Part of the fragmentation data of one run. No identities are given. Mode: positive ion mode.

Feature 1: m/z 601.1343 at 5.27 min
119.0481; 0.04
147.0439; 1.00
148.0473; 0.12
151.0362; 0.07
287.0552; 0.08
293.1030; 0.07
309.0364; 0.18
310.0386; 0.03
315.0828; 0.16
343.0096; 0.05
361.0226; 0.23
362.0242; 0.03
379.0320; 0.25
380.0369; 0.06
453.0485; 0.03
471.0539; 0.05
489.0499; 0.08
521.0780; 0.04
522.0757; 0.03
525.0637; 0.03
549.0718; 0.03
601.1284; 0.15

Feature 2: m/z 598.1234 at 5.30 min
119.0489; 0.05
147.0439; 1.00
148.0471; 0.10
151.0354; 0.04
287.0544; 0.09
293.1021; 0.03
309.0355; 0.08
315.0829; 0.12
316.0879; 0.03
343.0150; 0.05
361.0228; 0.24
362.0245; 0.04
379.0337; 0.30
380.0384; 0.05
453.0534; 0.03
471.0588; 0.04
489.0505; 0.08
490.0546; 0.02
503.0634; 0.02
507.0598; 0.04
521.0771; 0.05
525.0687; 0.04

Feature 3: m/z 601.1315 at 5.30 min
119.0510; 0.04
147.0439; 1.00
148.0470; 0.10
151.0359; 0.10
165.0558; 0.03
287.0542; 0.12
293.1018; 0.05
309.0366; 0.16
310.0414; 0.03
315.0832; 0.15
324.9994; 0.03
343.0103; 0.06
361.0239; 0.26
362.0300; 0.05
379.0341; 0.33
380.0358; 0.05
453.0485; 0.06
471.0564; 0.03
489.0515; 0.09
507.0616; 0.03
521.0733; 0.05
601.1324; 0.13

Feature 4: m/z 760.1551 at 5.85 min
147.0440; 1.00
148.0480; 0.10
169.0254; 0.09
201.0535; 0.06
217.0464; 0.02
253.0490; 0.03
275.0903; 0.26
276.0956; 0.05
297.0732; 0.34
298.0771; 0.03
315.0859; 0.03
365.0158; 0.03
377.0140; 0.05
395.0267; 0.07
461.1213; 0.20
462.1221; 0.05
487.0560; 0.03
505.0471; 0.06
506.0467; 0.03
521.0340; 0.03
541.0701; 0.02
590.0662; 0.02

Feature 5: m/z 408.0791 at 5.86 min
119.0496; 0.07
147.0434; 1.00
148.0482; 0.09
303.0486; 0.04
341.0005; 0.05
359.0078; 0.11
365.0121; 0.04
377.0188; 0.80
378.0154; 0.06
379.0444; 0.05
395.0284; 0.81
396.0294; 0.08

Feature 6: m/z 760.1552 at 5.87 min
111.0433; 0.02
147.0438; 1.00
148.0461; 0.10
169.0272; 0.09
201.0551; 0.04
253.0482; 0.03
275.0902; 0.24
276.0935; 0.03
297.0735; 0.35
298.0766; 0.07
315.0865; 0.02
377.0212; 0.05
395.0287; 0.09
461.1221; 0.25
462.1226; 0.03
505.0435; 0.06
523.0578; 0.03
589.0760; 0.03

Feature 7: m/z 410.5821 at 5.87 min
119.0485; 0.10
147.0434; 1.00
148.0478; 0.09
201.0555; 0.04
303.0476; 0.03
340.9947; 0.08
359.0078; 0.13
377.0179; 0.63
378.0179; 0.11
379.0218; 0.03
395.0298; 0.93
396.0297; 0.19
397.0353; 0.03

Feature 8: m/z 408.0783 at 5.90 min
119.0498; 0.11
147.0437; 1.00
148.0469; 0.09
341.0003; 0.08
359.0088; 0.11
377.0175; 0.56
378.0254; 0.12
379.0365; 0.05
395.0280; 0.88
396.0320; 0.09

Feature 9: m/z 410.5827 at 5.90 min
119.0494; 0.14
147.0436; 1.00
148.0473; 0.16
340.9965; 0.10
359.0057; 0.19
377.0188; 0.67
378.0233; 0.05
379.0190; 0.05
395.0288; 0.79
396.0304; 0.24

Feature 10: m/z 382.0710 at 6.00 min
119.0488; 0.15
147.0445; 1.00
148.0517; 0.12
305.0337; 0.04
325.0042; 0.15
343.0151; 0.11
344.0126; 0.06
361.0241; 0.70
362.0273; 0.14
372.9585; 0.05
376.9935; 0.13
379.0334; 0.78
380.0390; 0.12

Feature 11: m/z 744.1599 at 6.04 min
119.0488; 0.02
147.0439; 1.00
148.0476; 0.09
169.0263; 0.06
201.0556; 0.04
253.0479; 0.02
275.0901; 0.29
276.0935; 0.04
297.0732; 0.21
298.0773; 0.02
361.0241; 0.06
379.0348; 0.07
461.1212; 0.16
462.1229; 0.02
489.0513; 0.05
507.0590; 0.02
573.0660; 0.03

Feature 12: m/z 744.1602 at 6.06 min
107.0499; 0.02
119.0489; 0.03
147.0435; 1.00
148.0472; 0.11
169.0255; 0.04
201.0545; 0.06
275.0916; 0.30
276.0927; 0.05
297.0736; 0.23
298.0763; 0.03
315.0819; 0.03
361.0227; 0.06
379.0338; 0.11
459.0398; 0.02
461.1208; 0.15
462.1227; 0.03
477.0504; 0.03
489.0482; 0.05
573.0719; 0.02
617.0972; 0.02

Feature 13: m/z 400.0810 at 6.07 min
91.0540; 0.04
119.0498; 0.15
147.0439; 1.00
148.0468; 0.07
325.0044; 0.06
343.0113; 0.23
361.0217; 0.63
362.0265; 0.12
363.0292; 0.03
379.0324; 0.83
380.0356; 0.09

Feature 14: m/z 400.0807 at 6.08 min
115.9584; 0.03
119.0481; 0.18
147.0440; 1.00
148.0483; 0.06
149.0500; 0.02
163.1078; 0.03
287.0572; 0.03
325.0025; 0.08
343.0110; 0.17
361.0227; 0.73
362.0287; 0.08
377.0048; 0.03
379.0340; 0.99
380.0363; 0.13

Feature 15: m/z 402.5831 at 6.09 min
119.0492; 0.11
133.9715; 0.03
147.0432; 1.00
148.0450; 0.10
325.0009; 0.10
343.0109; 0.12
361.0229; 0.61
362.0252; 0.10
363.0272; 0.03
379.0336; 0.76
380.0367; 0.09
381.0315; 0.03

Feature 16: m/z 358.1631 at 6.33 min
131.0025; 0.27
147.0310; 0.15
149.0122; 0.53
156.0355; 1.00
158.9974; 0.21
161.0118; 0.09
167.0225; 0.18
177.0064; 0.21
189.0071; 0.22
191.0237; 0.15
201.0078; 0.10
203.0225; 0.13
217.0416; 0.09
219.0167; 0.15
219.0520; 0.11
228.0591; 0.17
277.1385; 0.21
293.0533; 0.23
311.0643; 0.26
317.1826; 0.17
335.1885; 0.31
358.1649; 0.19

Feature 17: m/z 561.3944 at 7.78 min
131.0495; 0.04
561.3969; 1.00

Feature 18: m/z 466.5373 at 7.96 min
95.0855; 0.04
339.2892; 0.35
340.2939; 0.08
466.5362; 1.00

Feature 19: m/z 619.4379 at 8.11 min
287.9430; 0.02
289.9442; 0.03
290.9275; 0.02
311.9439; 0.02
331.9530; 0.06
333.9504; 0.03
351.9579; 0.05
353.9544; 0.02
373.9673; 0.02
393.9705; 0.13
411.9814; 0.02
413.9780; 0.08
415.9724; 0.09
455.9863; 0.11
457.9852; 0.03
475.9949; 0.11
477.9891; 0.21
494.0051; 0.02
540.0057; 0.61
541.0063; 0.04
558.0159; 0.22
619.4392; 1.00

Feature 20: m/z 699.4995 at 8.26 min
95.0870; 0.07
109.1006; 0.05
121.1019; 0.09
123.1129; 0.06
149.1309; 0.04
175.1481; 0.06
183.0412; 0.15
239.2359; 0.06
261.2204; 0.06
313.2725; 0.12
317.2496; 0.06
335.2407; 0.05
573.4866; 1.00
574.4915; 0.50
575.4991; 0.16
576.5086; 0.09
577.5186; 0.13

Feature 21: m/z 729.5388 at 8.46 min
95.0846; 0.07
123.1162; 0.06
155.0093; 0.06
183.0397; 0.08
263.2394; 0.07
267.2733; 0.05
341.3050; 0.10
599.4996; 0.05
600.5043; 0.31
601.5117; 0.11
603.5329; 1.00
604.5430; 0.48
605.5369; 0.09

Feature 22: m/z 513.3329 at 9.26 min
377.2091; 0.10
378.2172; 0.05
485.3426; 0.04
510.5788; 0.04
513.3340; 1.00

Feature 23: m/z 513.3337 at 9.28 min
144.7276; 0.06
270.3166; 0.05
510.5896; 0.15
513.3331; 1.00

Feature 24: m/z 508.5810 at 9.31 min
508.4891; 0.04
508.5825; 1.00

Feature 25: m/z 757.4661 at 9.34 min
135.1165; 0.03
137.0591; 0.16
183.0417; 0.04
184.0733; 1.00
185.0780; 0.03
225.0445; 0.03
231.1714; 0.04
249.1860; 0.12
277.1789; 0.57
278.1824; 0.11
295.1897; 0.04
337.2699; 0.06
338.2766; 0.03
351.2165; 0.04
573.4902; 0.11
574.4905; 0.05
613.4481; 0.66
614.4468; 0.24
615.4587; 0.06
629.5433; 0.04
631.4553; 0.08
755.4490; 0.04

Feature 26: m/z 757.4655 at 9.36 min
111.0433; 0.03
137.0598; 0.20
183.0401; 0.04
184.0732; 1.00
185.0762; 0.04
231.1737; 0.07
249.1859; 0.13
277.1794; 0.70
278.1846; 0.14
295.1908; 0.04
337.2715; 0.10
338.2800; 0.02
351.2188; 0.04
573.4852; 0.14
574.4885; 0.04
575.5074; 0.03
613.4471; 0.65
614.4523; 0.35
615.4569; 0.07
629.5521; 0.05
631.4604; 0.05
755.4652; 0.04

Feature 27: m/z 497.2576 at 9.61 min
121.1006; 0.06
127.0363; 0.08
159.1180; 0.05
167.0060; 0.06
174.9888; 0.09
176.9862; 0.06
185.0166; 0.05
189.0043; 0.08
190.9998; 0.05
199.0042; 0.04
201.0102; 0.05
203.0190; 0.06
223.0266; 0.04
225.0396; 0.13
227.0441; 0.06
279.0854; 0.13
332.1523; 0.10
335.1490; 0.05
335.2638; 0.10
336.2696; 0.05
494.5670; 1.00
495.5702; 0.60

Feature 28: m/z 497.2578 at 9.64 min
97.0277; 0.04
133.0988; 0.04
135.1189; 0.04
154.9966; 0.05
157.0155; 0.06
174.9861; 0.04
189.0057; 0.06
191.0015; 0.08
199.0208; 0.04
225.0434; 0.04
227.0447; 0.04
229.0385; 0.04
261.2248; 0.04
265.0760; 0.04
270.3175; 0.04
279.0913; 0.06
281.0818; 0.04
332.1504; 0.08
335.1564; 0.05
335.2612; 0.07
494.5660; 1.00
495.5678; 0.46

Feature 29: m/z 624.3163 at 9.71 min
561.2864; 0.22
562.2897; 0.10
593.2768; 0.03
621.3073; 1.00
622.0283; 0.14
622.3107; 0.50

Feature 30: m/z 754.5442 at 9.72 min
148.9966; 0.29
167.0083; 0.02
184.0736; 0.33
185.0771; 0.02
277.1790; 0.02
279.0911; 0.02
335.2642; 0.02
467.2489; 0.02
471.2896; 0.02
573.4882; 0.05
579.5394; 0.02
580.5354; 0.02
603.5394; 0.07
604.5415; 0.04
625.5164; 0.21
626.5224; 0.09
627.5236; 0.05
629.5400; 0.03
630.5616; 0.02
751.5245; 0.25
752.5246; 0.18
754.5455; 1.00

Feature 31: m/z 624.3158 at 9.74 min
477.9884; 0.03
540.0053; 0.09
558.0159; 0.03
561.2866; 0.16
562.2881; 0.07
593.2758; 0.02
621.3073; 0.68
622.0283; 1.00
622.3106; 0.32

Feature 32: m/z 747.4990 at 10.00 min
148.9972; 1.00
167.0068; 0.10
263.2399; 0.06
331.2112; 0.05
465.2369; 0.08
467.2532; 0.09
468.2613; 0.05
575.5051; 0.32
576.5063; 0.13
599.4970; 0.10
600.5018; 0.06
603.5343; 0.58
604.5369; 0.19
605.5433; 0.08
621.4839; 0.36
622.4940; 0.17
623.5038; 0.09
625.5174; 0.33
626.5245; 0.07
744.4637; 0.09
745.4783; 0.13
747.4947; 0.55

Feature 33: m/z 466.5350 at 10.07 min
242.2863; 0.02
466.5355; 1.00

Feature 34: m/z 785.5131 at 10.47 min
87.0444; 0.02
161.1349; 0.02
183.0416; 0.04
184.0740; 0.28
185.0742; 0.02
337.1685; 0.04
475.2899; 0.04
573.4915; 0.02
591.3788; 0.02
597.4854; 0.04
599.5052; 0.08
600.5053; 0.02
601.5167; 0.02
603.5346; 0.19
604.5375; 0.04
659.5966; 0.04
660.6019; 0.02
707.4616; 0.02
762.5084; 0.03
763.0121; 0.03
783.4853; 0.04
785.5156; 1.00

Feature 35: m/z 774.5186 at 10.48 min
148.9989; 0.10
184.0728; 0.41
195.0045; 0.08
335.2594; 0.17
337.2752; 0.21
417.2476; 0.10
467.2507; 0.06
475.2837; 0.12
491.2599; 0.18
493.2690; 0.08
533.3361; 0.07
573.4883; 0.09
587.4954; 0.20
588.5074; 0.07
597.4933; 0.08
603.5271; 0.14
604.5289; 0.07
615.4980; 0.11
632.5707; 0.07
651.4648; 0.08
771.4285; 0.06
774.5165; 1.00

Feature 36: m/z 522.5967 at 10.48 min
520.5855; 0.12
522.5957; 1.00

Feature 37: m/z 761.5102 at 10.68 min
135.1161; 0.08
148.9970; 0.97
167.0064; 0.11
183.0402; 0.07
184.0728; 0.11
465.2387; 0.09
573.4889; 0.55
574.4874; 0.28
575.5031; 0.44
576.5235; 0.09
577.5137; 0.20
613.5196; 0.24
614.5212; 0.17
615.5256; 0.07
632.5620; 0.05
635.4306; 0.34
635.5003; 0.85
636.4586; 0.15
636.5043; 0.39
637.5101; 0.12
758.4747; 0.05
761.5092; 1.00

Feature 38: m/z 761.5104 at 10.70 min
148.9972; 0.91
167.0083; 0.15
313.2761; 0.06
335.2602; 0.07
455.2214; 0.05
465.2422; 0.12
573.4881; 0.51
574.4904; 0.22
575.5042; 0.33
576.5054; 0.13
577.5177; 0.19
578.5105; 0.06
613.5212; 0.37
614.5267; 0.16
615.5161; 0.09
632.5797; 0.07
635.4340; 0.17
635.4999; 0.73
636.4280; 0.09
636.5051; 0.44
637.5092; 0.10
761.5073; 1.00

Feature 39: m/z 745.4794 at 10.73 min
148.9973; 1.00
167.0070; 0.08
183.0427; 0.05
465.2329; 0.12
467.2575; 0.10
575.5069; 0.10
597.4897; 0.16
599.5043; 0.34
600.5179; 0.14
601.5167; 0.16
603.5370; 0.50
604.5351; 0.10
615.5139; 0.05
616.5288; 0.11
619.4667; 0.47
620.4730; 0.23
621.4853; 0.39
622.4836; 0.12
623.5008; 0.06
625.5173; 0.08
743.4647; 0.12
745.4726; 0.55

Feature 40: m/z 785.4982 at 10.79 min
137.0586; 0.17
183.0414; 0.14
184.0736; 0.17
231.1740; 0.13
249.1837; 0.19
277.1801; 0.78
278.1840; 0.22
335.2588; 0.10
337.2758; 0.12
341.3064; 0.08
351.2178; 0.10
597.4862; 0.23
599.4984; 0.20
600.5103; 0.09
603.5341; 0.57
604.5408; 0.22
613.4479; 1.00
614.4462; 0.52
615.4550; 0.09
659.4838; 0.19
660.4877; 0.09
783.4894; 0.13

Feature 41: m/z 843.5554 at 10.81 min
87.0433; 0.02
124.0869; 0.02
175.1368; 0.02
200.1212; 0.03
203.1293; 0.02
341.1947; 0.02
417.2477; 0.02
418.2462; 0.02
475.2915; 0.04
533.3332; 0.04
534.3302; 0.02
591.3737; 0.02
599.5062; 0.02
601.5123; 0.02
649.4161; 0.04
707.4594; 0.04
765.5032; 0.02
820.5555; 0.04
821.0563; 0.02
823.5357; 0.02
841.0720; 0.02
843.5533; 1.00

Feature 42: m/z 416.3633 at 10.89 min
123.0799; 0.02
150.0675; 0.22
151.0755; 1.00
152.0786; 0.12
163.0736; 0.03
163.1117; 0.02
164.0832; 0.05
177.0911; 0.06
191.1051; 0.18
192.1094; 0.04
416.3624; 0.21

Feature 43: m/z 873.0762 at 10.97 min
87.0441; 0.01
115.0749; 0.01
200.1229; 0.03
203.1266; 0.01
417.2425; 0.04
475.2871; 0.04
533.3294; 0.03
591.3754; 0.03
649.4173; 0.02
707.4577; 0.02
765.4984; 0.04
823.5413; 0.02
824.5432; 0.02
849.5747; 0.03
850.0622; 0.02
870.1040; 0.02
870.5989; 0.02
871.0892; 0.02
873.0775; 1.00

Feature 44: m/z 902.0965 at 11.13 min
99.0790; 0.02
157.1184; 0.02
200.1236; 0.02
417.2414; 0.04
475.2902; 0.05
533.3167; 0.02
551.5062; 0.02
575.5025; 0.04
591.3754; 0.04
649.4095; 0.03
707.4531; 0.04
765.5052; 0.03
823.5334; 0.04
881.5933; 0.03
899.1105; 0.02
900.1200; 0.02
902.0984; 1.00

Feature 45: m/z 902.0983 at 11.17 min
87.0475; 0.02
157.1222; 0.02
175.1301; 0.02
200.1232; 0.02
229.1442; 0.02
417.2416; 0.02
575.5033; 0.03
591.3796; 0.03
649.4158; 0.04
650.4160; 0.02
707.4604; 0.02
765.4987; 0.03
766.4957; 0.02
823.5502; 0.02
824.5367; 0.02
881.5833; 0.02
899.6285; 0.03
900.1115; 0.02
902.0995; 1.00

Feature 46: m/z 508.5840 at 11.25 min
254.2454; 0.07
282.2777; 0.06
506.5683; 0.05
508.5797; 1.00

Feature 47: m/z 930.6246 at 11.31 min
117.0895; 0.02
337.1511; 0.02
417.2451; 0.04
533.3332; 0.04
534.3417; 0.02
575.5026; 0.03
576.4982; 0.02
577.5201; 0.05
578.5231; 0.02
591.3759; 0.03
601.5226; 0.03
649.4094; 0.04
707.4557; 0.02
765.4918; 0.02
823.5397; 0.02
881.5929; 0.02
928.1492; 0.04
928.6241; 0.03
930.6205; 1.00

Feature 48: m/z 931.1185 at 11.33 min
87.0464; 0.02
157.1200; 0.02
200.1221; 0.06
203.1279; 0.02
417.2401; 0.03
475.2637; 0.03
533.3275; 0.02
575.5038; 0.02
576.5047; 0.04
577.5223; 0.02
601.4980; 0.03
602.5143; 0.02
649.4161; 0.03
650.4150; 0.02
707.4493; 0.03
765.4981; 0.03
766.5002; 0.02
823.5384; 0.02
928.6511; 0.04
929.1352; 0.02
931.1182; 1.00

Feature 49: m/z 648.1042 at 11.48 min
337.0742; 0.07
337.1042; 0.17
523.4355; 0.08
648.1055; 1.00

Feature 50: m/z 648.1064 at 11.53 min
337.1053; 0.19
632.4283; 0.09
632.7587; 0.05
645.5203; 0.04
648.1041; 1.00

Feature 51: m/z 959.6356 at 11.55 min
157.1201; 0.04
200.1188; 0.03
649.4045; 0.03
708.4648; 0.04
765.4958; 0.06
823.5330; 0.04
959.6392; 1.00

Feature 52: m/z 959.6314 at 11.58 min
650.4261; 0.03
765.5001; 0.03
881.5832; 0.03
957.1678; 0.04
959.6354; 1.00

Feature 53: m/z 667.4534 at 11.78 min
447.2968; 0.04
667.4511; 1.00

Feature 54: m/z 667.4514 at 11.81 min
384.1429; 0.03
439.2060; 0.05
440.2123; 0.07
495.2706; 0.09
496.2718; 0.24
496.3342; 0.03
497.2744; 0.07
551.3326; 0.09
552.3279; 0.27
553.3362; 0.04
608.3956; 0.15
609.3988; 0.03
664.4611; 0.08
665.4598; 0.04
667.4503; 1.00

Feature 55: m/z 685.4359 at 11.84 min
685.4355; 1.00

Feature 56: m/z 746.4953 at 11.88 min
109.1009; 0.07
148.9969; 1.00
167.0081; 0.11
301.2128; 0.09
439.2006; 0.08
465.2455; 0.08
467.2556; 0.30
495.2692; 0.30
496.2684; 0.08
551.3264; 0.42
552.3264; 0.09
601.5194; 0.37
602.5289; 0.07
603.5309; 0.25
607.3915; 0.39
608.3950; 0.24
623.5007; 0.41
624.5080; 0.22
625.5100; 0.27
663.4495; 0.23
664.4588; 0.17
743.4639; 0.13

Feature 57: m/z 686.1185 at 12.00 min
452.2888; 0.11
496.3254; 0.06
670.7861; 0.08
671.1114; 0.07
671.4598; 0.07
686.1176; 1.00

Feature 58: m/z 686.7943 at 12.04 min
615.5016; 0.08
616.5104; 0.05
686.7951; 1.00

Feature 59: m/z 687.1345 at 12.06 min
616.4986; 0.06
685.4362; 0.22
687.1349; 1.00

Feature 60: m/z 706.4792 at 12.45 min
365.1328; 0.07
505.3260; 0.04
577.5143; 0.04
706.4818; 1.00

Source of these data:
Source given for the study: food metagenome
Instrument: maXis
Study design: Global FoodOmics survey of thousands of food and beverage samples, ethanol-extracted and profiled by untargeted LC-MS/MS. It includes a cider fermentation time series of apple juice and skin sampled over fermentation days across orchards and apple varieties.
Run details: material: food; extract: ethanol-water; method: C18 reverse phase, positive ESI, maXis Impact HD
Title: GFOP - Food - Plate1-26;28
